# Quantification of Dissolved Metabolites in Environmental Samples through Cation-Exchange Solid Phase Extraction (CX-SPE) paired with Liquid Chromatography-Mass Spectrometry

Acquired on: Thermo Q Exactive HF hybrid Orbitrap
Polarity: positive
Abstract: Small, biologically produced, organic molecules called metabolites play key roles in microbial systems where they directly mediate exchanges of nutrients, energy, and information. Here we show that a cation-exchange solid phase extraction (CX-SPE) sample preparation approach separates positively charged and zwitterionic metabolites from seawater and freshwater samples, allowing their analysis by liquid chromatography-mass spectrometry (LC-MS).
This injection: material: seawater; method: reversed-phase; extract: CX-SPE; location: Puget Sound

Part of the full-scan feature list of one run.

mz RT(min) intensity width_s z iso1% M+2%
480.336 10.66 9.2e4 5 2 59 -
219.607 10.66 1.1e5 3 2 35 -
277.180 10.67 1.6e5 3 1 23 -
512.417 10.67 1.1e5 4 1 32 -
556.443 10.67 8.8e4 3 - - -
324.217 10.68 1.3e5 6 - - -
458.323 10.68 1.2e5 5 - - -
468.390 10.68 1.6e5 4 1 24 -
436.309 10.68 8.3e4 5 2 42 -
402.250 10.69 8.2e4 7 - - -
205.086 10.69 7.3e4 3 - - -
271.206 10.70 2.1e5 4 1 26 -
424.364 10.70 1.7e5 4 1 28 -
228.232 10.70 1.2e5 5 - - -
124.042 10.70 1.1e5 4 - - -
285.112 10.70 1.0e5 5 - - -
188.564 10.70 2.6e5 2 - - -
380.337 10.72 1.8e5 4 1 21 -
319.285 10.72 1.1e5 4 - - -
102.028 10.72 1.0e5 13 - - -
336.311 10.72 1.7e5 4 1 22 -
363.311 10.72 7.5e4 4 - - -
94.546 10.73 1.4e5 3 - - -
634.453 10.73 7.2e4 6 1 44 -
102.092 10.73 1.5e5 4 - - -
275.258 10.74 1.0e5 3 - - -
211.581 10.74 8.9e4 3 - - -
590.427 10.74 8.3e4 5 - - -
347.212 10.75 3.4e5 3 1 27 -
232.094 10.75 7.0e4 2 - - -
546.401 10.76 7.8e4 6 - - -
458.348 10.76 1.0e5 6 1 35 -
502.375 10.76 9.7e4 5 1 30 -
188.564 10.77 3.0e5 6 - - -
103.032 10.77 2.5e5 352 - - -
331.226 10.77 7.7e4 6 - - -
101.980 10.77 7.2e4 3 - - -
414.322 10.78 1.4e5 6 1 27 -
420.290 10.79 1.2e5 3 1 29 -
281.169 10.79 8.6e4 4 - - -
95.050 10.79 2.1e5 35 - - -
370.296 10.80 2.3e5 6 1 25 -
94.546 10.80 1.5e5 23 - - -
238.199 10.80 9.1e4 3 - - -
208.117 10.80 8.2e4 6 - - -
375.251 10.80 7.3e4 6 - - -
332.295 10.82 1.3e5 8 - - -
360.275 10.82 4.1e5 5 1 22 -
333.106 10.82 1.1e5 3 1 29 -
365.230 10.82 8.6e4 5 - - -
326.269 10.82 7.7e4 5 - - -
389.112 10.83 3.9e5 3 1 19 21
411.094 10.83 2.2e5 3 1 21 18
297.083 10.83 1.7e5 3 - - -
223.064 10.83 1.5e5 2 - - -
305.248 10.83 6.8e4 4 - - -
406.139 10.83 1.1e5 3 - - -
434.170 10.83 9.4e4 3 - - -
190.072 10.83 7.2e4 3 - - -
371.102 10.84 8.2e4 3 - - -
548.244 10.85 7.4e4 4 1 33 -
267.175 10.86 2.2e5 4 1 23 -
254.248 10.86 7.0e4 3 - - -
215.090 10.87 1.6e5 152 - - -
570.458 10.87 1.1e5 4 1 33 -
124.041 10.88 1.1e5 11 - - -
526.432 10.89 3.0e5 4 1 31 -
101.980 10.90 8.2e4 6 - - -
102.092 10.90 1.6e5 3 - - -
330.337 10.90 6.6e4 8 - - -
330.170 10.91 7.5e4 3 - - -
190.050 10.92 2.6e5 4 1 11 -
205.086 10.92 2.5e5 3 - - -
115.016 10.92 2.0e5 286 - - -
412.249 10.92 1.4e5 3 1 21 -
421.353 10.92 8.2e4 3 - - -
332.965 10.92 2.4e5 5 1 16 -
443.335 10.92 1.3e5 4 1 28 -
343.097 10.92 1.1e5 4 - - -
351.100 10.92 7.5e4 3 - - -
188.564 10.93 2.9e5 6 - - -
124.041 10.93 1.2e5 10 - - -
297.243 10.94 2.8e5 7 1 17 -
283.263 10.94 2.2e5 4 1 22 -
422.384 10.95 6.9e4 3 - - -
377.327 10.95 1.7e5 3 1 24 -
303.232 10.95 9.2e4 7 - - -
151.097 10.95 7.5e4 3 - - -
350.327 10.96 4.1e5 3 1 21 -
317.212 10.96 9.7e4 385 - - -
399.309 10.96 9.2e4 4 - - -
355.282 10.96 1.2e5 4 - - -
269.190 10.96 1.1e5 5 1 24 -
333.300 10.96 7.2e4 7 - - -
102.092 10.97 1.5e5 2 - - -
329.211 10.98 1.1e5 5 - - -
279.232 11.00 2.0e5 11 1 20 -
162.547 11.00 9.4e4 48 - - -
126.542 11.00 6.7e4 52 - - -
388.270 11.01 2.6e5 5 1 18 -
211.112 11.01 1.1e5 3 - - -
393.225 11.01 8.3e4 5 - - -
311.256 11.01 7.6e4 3 - - -
208.622 11.01 2.3e5 3 2 29 -
102.092 11.01 1.7e5 3 - - -
230.617 11.01 1.3e5 3 - - -
210.104 11.01 8.5e4 3 - - -
299.201 11.01 8.0e4 6 - - -
173.133 11.02 3.0e5 3 1 19 -
231.625 11.02 2.7e5 3 2 29 -
255.211 11.02 2.4e5 3 1 24 -
467.222 11.02 2.2e5 4 1 33 -
462.243 11.02 1.2e5 3 1 37 -
251.131 11.02 8.5e4 3 - - -
301.216 11.02 7.7e4 4 - - -
181.015 11.02 7.3e4 33 - - -
325.238 11.02 7.4e4 5 - - -
330.337 11.03 1.4e5 4 1 21 -
188.564 11.04 3.0e5 5 - - -
271.206 11.04 8.4e4 6 - - -
102.092 11.05 1.6e5 2 - - -
393.305 11.05 1.3e5 4 1 24 -
414.304 11.06 9.7e4 7 1 27 -
124.043 11.09 1.2e5 1 - - -
102.092 11.10 1.6e5 7 - - -
496.307 11.10 7.7e4 7 1 35 -
102.027 11.11 1.1e5 15 - - -
122.538 11.11 6.5e4 8 - - -
408.254 11.13 3.4e5 7 1 30 -
452.280 11.13 1.7e5 7 1 36 -
91.030 11.15 1.5e5 28 - - -
103.532 11.16 7.5e4 34 - - -
307.294 11.17 1.7e5 9 - - -
364.227 11.20 2.4e5 3 1 25 -
124.041 11.20 1.1e5 11 - - -
102.092 11.21 1.4e5 4 - - -
114.559 11.22 1.1e5 147 - - -
299.258 11.22 3.3e5 6 - - -
188.564 11.22 3.1e5 2 - - -
286.942 11.22 2.3e5 381 - - -
91.030 11.22 1.5e5 6 - - -
414.304 11.23 9.7e4 5 1 30 -
301.217 11.23 1.9e5 3 1 23 -
125.046 11.23 7.1e4 23 - - -
102.041 11.24 1.1e5 7 - - -
496.422 11.24 8.6e4 3 1 36 -
114.018 11.25 3.1e5 366 - - -
181.048 11.25 1.6e5 367 - - -
102.092 11.26 1.6e5 2 - - -
188.564 11.27 2.8e5 8 - - -
452.395 11.27 1.6e5 4 1 30 -
296.971 11.28 3.3e5 381 - - -
102.092 11.29 1.5e5 2 - - -
95.050 11.30 1.6e5 3 - - -
408.369 11.31 2.3e5 4 1 20 -
395.241 11.31 1.8e5 4 1 26 -
116.015 11.32 1.4e5 211 - - -
91.030 11.32 1.5e5 2 - - -
216.097 11.32 9.8e4 39 - - -
109.042 11.32 6.7e4 8 - - -
364.342 11.33 1.7e5 4 1 20 -
102.092 11.33 1.5e5 2 - - -
111.021 11.34 4.4e5 80 - - -
303.232 11.35 4.0e5 3 1 25 -
209.043 11.35 2.7e5 414 - - -
348.290 11.35 1.4e5 3 - - -
320.259 11.35 1.1e5 3 - - -
327.253 11.36 3.6e5 4 1 19 -
247.133 11.36 1.1e5 6 2 31 -
305.248 11.36 7.3e4 5 - - -
102.092 11.37 1.6e5 4 - - -
111.021 11.38 4.3e5 2 - - -
403.233 11.38 2.1e5 3 1 26 -
425.215 11.38 9.2e4 3 - - -
130.522 11.38 9.1e4 210 - - -
448.291 11.38 7.8e4 3 - - -
340.264 11.39 2.2e5 3 1 27 -
124.041 11.39 1.1e5 6 - - -
247.013 11.41 6.6e4 302 - - -
102.028 11.41 9.6e4 7 - - -
102.092 11.43 1.5e5 2 - - -
257.227 11.44 1.1e5 3 - - -
102.092 11.46 1.5e5 4 - - -
124.041 11.46 1.0e5 5 - - -
281.248 11.46 7.0e4 18 - - -
246.659 11.46 3.3e5 3 2 26 -
415.237 11.46 9.1e4 3 - - -
226.146 11.47 2.7e5 3 2 24 -
331.285 11.47 9.6e4 3 1 28 -
102.041 11.48 1.1e5 9 - - -
188.564 11.48 2.7e5 10 - - -
102.028 11.48 7.8e4 2 - - -
280.264 11.52 7.8e4 3 - - -
200.008 11.53 2.7e5 437 - - -
102.092 11.53 1.6e5 6 - - -
95.050 11.55 1.7e5 7 - - -
188.564 11.56 2.3e5 2 - - -
124.042 11.56 9.9e4 7 - - -
256.264 11.57 4.3e5 3 1 17 -
123.551 11.58 1.1e5 187 - - -
216.097 11.58 9.8e4 38 - - -
188.564 11.58 2.5e5 3 - - -
285.222 11.60 2.6e5 7 1 24 -
336.326 11.60 9.2e4 4 - - -
102.027 11.61 9.9e4 9 - - -
309.908 11.64 7.4e4 159 - - -
94.546 11.64 1.3e5 8 - - -
188.564 11.65 2.4e5 3 - - -
270.279 11.67 3.3e5 3 1 19 -
95.050 11.68 1.7e5 9 - - -
282.279 11.69 7.6e4 4 - - -
124.041 11.70 1.0e5 1 - - -
188.564 11.70 2.3e5 3 - - -
476.280 11.71 8.9e4 6 - - -
305.248 11.72 1.5e5 5 - - -
181.015 11.72 7.9e4 43 - - -
102.092 11.74 1.7e5 11 - - -
480.158 11.76 2.4e5 3 1 32 19
463.131 11.76 2.1e5 3 1 39 22
94.546 11.76 1.1e5 6 - - -
445.120 11.76 8.4e4 3 - - -
485.113 11.77 1.4e5 3 1 33 -
297.083 11.77 7.4e4 3 - - -
91.030 11.77 1.6e5 27 - - -
188.564 11.78 2.4e5 14 - - -
95.050 11.78 1.8e5 3 - - -
123.545 11.79 1.6e5 268 - - -
283.263 11.80 4.3e5 4 1 21 -
265.253 11.81 1.2e5 4 - - -
124.042 11.81 8.9e4 4 - - -
420.290 11.81 8.6e4 4 1 42 -
94.546 11.82 1.3e5 8 - - -
102.092 11.82 1.6e5 2 - - -
102.092 11.84 1.5e5 2 - - -
95.050 11.84 1.5e5 2 - - -
212.033 11.86 8.7e4 354 - - -
171.138 11.87 2.6e5 3 - - -
403.306 11.87 1.9e5 3 1 28 -
448.364 11.87 1.3e5 3 1 28 -
102.092 11.88 1.3e5 2 - - -
111.021 11.89 4.5e5 17 - - -
102.092 11.90 1.5e5 3 - - -
95.050 11.90 1.4e5 3 - - -
94.546 11.90 1.3e5 3 - - -
124.041 11.90 1.0e5 7 - - -
282.280 11.92 3.3e5 4 1 17 -
91.030 11.92 1.6e5 10 - - -
109.023 11.93 3.2e5 393 - - -
352.322 11.94 1.6e5 4 1 24 -
110.522 11.94 4.4e5 387 - - -
103.038 11.94 1.3e5 246 - - -
270.279 11.94 1.2e5 5 - - -
102.092 11.95 1.5e5 5 - - -
124.041 11.96 9.2e4 6 - - -
326.306 11.96 8.6e4 3 - - -
225.030 11.98 2.0e5 457 - - -
95.050 11.98 1.4e5 5 - - -
288.939 11.98 9.0e4 122 - - -
377.248 11.98 1.7e5 4 1 26 -
209.988 11.99 9.1e4 466 - - -
102.041 12.00 1.1e5 7 - - -
353.121 12.00 8.9e4 3 - - -
91.030 12.01 1.4e5 3 - - -
188.564 12.01 2.5e5 2 - - -
423.244 12.01 7.9e4 4 1 40 -
211.985 12.01 6.8e4 215 - - -
102.092 12.03 1.4e5 1 - - -
94.546 12.04 1.4e5 25 - - -
451.275 12.05 1.6e5 5 - - -
95.050 12.05 1.4e5 6 - - -
188.564 12.05 2.6e5 2 - - -
102.092 12.06 1.5e5 4 - - -
124.042 12.06 9.2e4 6 - - -
356.316 12.07 9.9e4 4 - - -
260.675 12.10 4.8e5 3 2 23 -
240.162 12.10 3.5e5 3 2 28 -
367.246 12.10 9.3e4 3 - - -
359.316 12.10 1.6e5 3 1 20 -
188.564 12.11 2.4e5 3 - - -
443.269 12.11 9.0e4 3 - - -
102.092 12.11 1.6e5 1 - - -
95.050 12.11 1.3e5 5 - - -
479.097 12.12 1.6e5 9 - - -
124.042 12.12 9.0e4 5 - - -
102.092 12.13 1.5e5 2 - - -
310.311 12.14 9.5e4 14 - - -
188.564 12.16 2.0e5 4 - - -
111.021 12.17 4.3e5 2 - - -
308.295 12.18 1.1e5 7 1 25 -
354.337 12.20 1.5e5 4 1 23 -
95.050 12.21 1.2e5 5 - - -
102.092 12.22 1.4e5 5 - - -
124.041 12.22 9.1e4 6 - - -
520.313 12.24 6.8e4 6 - - -
271.275 12.24 3.4e5 3 1 13 -
428.199 12.24 9.3e4 3 - - -
384.326 12.24 8.5e4 3 1 39 -
423.244 12.25 1.1e5 3 1 33 -
263.612 12.25 1.0e5 2 2 38 -
505.322 12.25 7.3e4 3 1 40 -
427.369 12.25 1.4e5 3 1 28 -
102.092 12.26 1.6e5 5 - - -
188.564 12.28 2.3e5 6 - - -
95.050 12.28 1.2e5 3 - - -
209.077 12.28 9.9e4 30 - - -
102.028 12.29 1.0e5 12 - - -
479.096 12.29 2.1e5 5 1 37 -
188.564 12.29 2.1e5 2 - - -
124.041 12.29 9.4e4 9 - - -
95.050 12.32 1.4e5 12 - - -
111.021 12.32 4.5e5 2 - - -
102.092 12.32 1.4e5 2 - - -
91.030 12.35 1.7e5 37 - - -
310.311 12.36 4.1e5 4 1 19 -
102.092 12.37 1.4e5 2 - - -
125.046 12.39 6.7e4 27 - - -
111.021 12.39 4.7e5 5 - - -
102.092 12.40 1.5e5 3 - - -
124.042 12.41 9.3e4 4 - - -
102.092 12.45 1.6e5 1 - - -
124.041 12.46 8.3e4 8 - - -
188.564 12.47 2.2e5 21 - - -
102.041 12.47 9.7e4 9 - - -
462.343 12.49 9.3e4 4 - - -
371.102 12.51 9.8e4 3 - - -
554.177 12.51 2.6e5 3 1 40 27
334.311 12.51 7.2e4 5 1 32 -
236.172 12.53 7.8e4 4 - - -
95.050 12.56 1.3e5 13 - - -
552.448 12.57 6.9e4 3 - - -
405.279 12.57 1.3e5 3 1 33 -
408.309 12.57 1.2e5 2 - - -
102.027 12.57 7.8e4 1 - - -
226.180 12.58 3.0e5 3 1 15 -
431.385 12.58 2.3e5 3 1 23 -
209.154 12.58 1.2e5 3 - - -
124.041 12.58 8.0e4 5 - - -
102.092 12.58 1.3e5 2 - - -
384.327 12.60 3.6e5 4 1 30 -
102.092 12.60 1.4e5 1 - - -
298.311 12.60 1.3e5 5 1 25 -
508.422 12.63 1.3e5 3 1 31 -
216.097 12.63 9.1e4 126 - - -
123.046 12.63 3.5e5 380 - - -
102.092 12.64 1.6e5 3 - - -
94.546 12.64 1.3e5 13 - - -
476.323 12.64 7.1e4 3 - - -
324.326 12.65 6.8e4 9 - - -
124.041 12.66 8.2e4 8 - - -
102.027 12.66 8.1e4 3 - - -
390.322 12.67 9.9e4 3 1 20 27
395.277 12.68 4.2e5 3 1 23 -
283.263 12.68 8.9e4 4 - - -
102.092 12.68 1.4e5 2 - - -
464.395 12.69 2.7e5 3 1 27 -
209.154 12.69 1.2e5 3 - - -
173.133 12.69 6.7e4 4 - - -
244.191 12.70 3.2e5 4 1 19 -
226.180 12.70 3.2e5 4 1 13 -
431.385 12.70 2.1e5 3 1 31 -
102.092 12.70 1.6e5 3 - - -
408.309 12.70 1.2e5 3 1 21 -
198.185 12.70 8.5e4 4 - - -
184.038 12.70 6.9e4 278 - - -
384.348 12.70 1.3e5 3 1 24 -
339.345 12.71 2.2e5 16 - - -
326.378 12.72 1.0e5 11 - - -
410.363 12.73 1.1e5 3 1 28 -
102.092 12.75 1.4e5 1 - - -
124.041 12.75 8.1e4 7 - - -
188.564 12.76 2.1e5 20 - - -
91.030 12.76 1.6e5 10 - - -
420.369 12.77 2.4e5 3 1 26 -
534.437 12.77 9.2e4 3 1 32 -
324.326 12.79 7.6e4 5 - - -
102.092 12.80 1.5e5 3 - - -
102.092 12.84 1.5e5 5 - - -
490.411 12.84 1.7e5 3 1 23 -
378.222 12.86 1.0e5 5 1 31 -
386.342 12.86 3.1e5 5 1 33 -
102.041 12.87 7.0e4 5 - - -
326.378 12.89 1.6e5 5 1 25 -
138.996 12.90 1.7e5 373 - - -
416.338 12.90 1.4e5 3 1 32 -
371.316 12.90 1.2e5 3 1 20 -
421.293 12.91 2.9e5 4 1 25 -
446.385 12.93 1.5e5 3 1 33 -
102.092 12.93 1.5e5 5 - - -
102.027 12.95 8.5e4 9 - - -
91.030 12.97 1.6e5 10 - - -
124.041 13.00 7.5e4 5 - - -
130.534 13.00 2.1e5 228 - - -
510.280 13.03 2.9e5 3 1 42 -
555.338 13.03 1.0e5 3 1 52 -
527.306 13.03 7.3e4 3 1 42 -
104.037 13.05 7.1e4 301 - - -
222.834 13.05 6.7e4 1 - - -
383.400 13.05 2.1e5 3 1 25 -
321.315 13.06 4.4e5 3 1 25 -
111.541 13.06 2.6e5 12 - - -
